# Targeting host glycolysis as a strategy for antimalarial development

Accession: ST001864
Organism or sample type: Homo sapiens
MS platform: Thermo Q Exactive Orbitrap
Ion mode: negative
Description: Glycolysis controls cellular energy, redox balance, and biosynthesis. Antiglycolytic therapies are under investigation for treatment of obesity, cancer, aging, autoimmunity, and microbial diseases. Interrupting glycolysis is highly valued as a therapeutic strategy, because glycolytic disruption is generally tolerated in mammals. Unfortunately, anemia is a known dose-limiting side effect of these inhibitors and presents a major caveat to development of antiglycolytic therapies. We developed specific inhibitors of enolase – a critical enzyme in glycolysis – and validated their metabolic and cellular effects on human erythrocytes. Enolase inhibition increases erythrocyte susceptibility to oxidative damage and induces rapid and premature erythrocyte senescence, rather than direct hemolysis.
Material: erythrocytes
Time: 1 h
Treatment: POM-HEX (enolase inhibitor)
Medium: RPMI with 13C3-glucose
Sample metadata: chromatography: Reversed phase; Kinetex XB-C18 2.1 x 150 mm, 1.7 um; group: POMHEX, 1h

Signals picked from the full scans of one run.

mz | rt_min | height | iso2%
374.681 | 1.25 | 5.9e4 | -
542.515 | 1.25 | 5.4e4 | -
189.040 | 1.25 | 3.8e4 | -
320.764 | 1.25 | 3.5e4 | -
96.968 | 1.26 | 1.6e6 | -
115.919 | 1.26 | 1.3e6 | -
154.932 | 1.26 | 3.1e5 | -
130.943 | 1.26 | 3.1e5 | -
128.891 | 1.26 | 2.9e5 | 102
162.964 | 1.26 | 2.3e5 | -
170.901 | 1.26 | 1.8e5 | -
172.993 | 1.26 | 1.4e5 | -
116.919 | 1.26 | 1.4e5 | -
164.070 | 1.26 | 1.3e5 | -
132.885 | 1.26 | 1.2e5 | -
163.839 | 1.26 | 1.1e5 | -
132.922 | 1.26 | 1.1e5 | -
164.961 | 1.26 | 1.0e5 | -
100.932 | 1.26 | 7.8e4 | -
140.917 | 1.26 | 6.9e4 | -
274.958 | 1.26 | 6.8e4 | -
172.898 | 1.26 | 6.7e4 | -
113.925 | 1.26 | 6.0e4 | -
164.839 | 1.26 | 5.6e4 | -
131.943 | 1.26 | 5.2e4 | -
167.833 | 1.26 | 4.3e4 | -
318.767 | 1.26 | 3.9e4 | -
244.834 | 1.26 | 3.8e4 | -
120.055 | 1.26 | 3.7e4 | -
244.968 | 1.26 | 3.2e4 | -
105.018 | 1.26 | 3.0e4 | -
148.948 | 1.26 | 2.9e4 | -
154.927 | 1.27 | 9.8e4 | -
177.980 | 1.27 | 8.7e4 | -
284.986 | 1.27 | 6.5e4 | -
258.984 | 1.27 | 4.7e4 | -
168.988 | 1.27 | 4.0e4 | -
91.030 | 1.27 | 2.8e4 | -
138.920 | 1.29 | 8.1e4 | -
62.020 | 1.29 | 3.3e4 | -
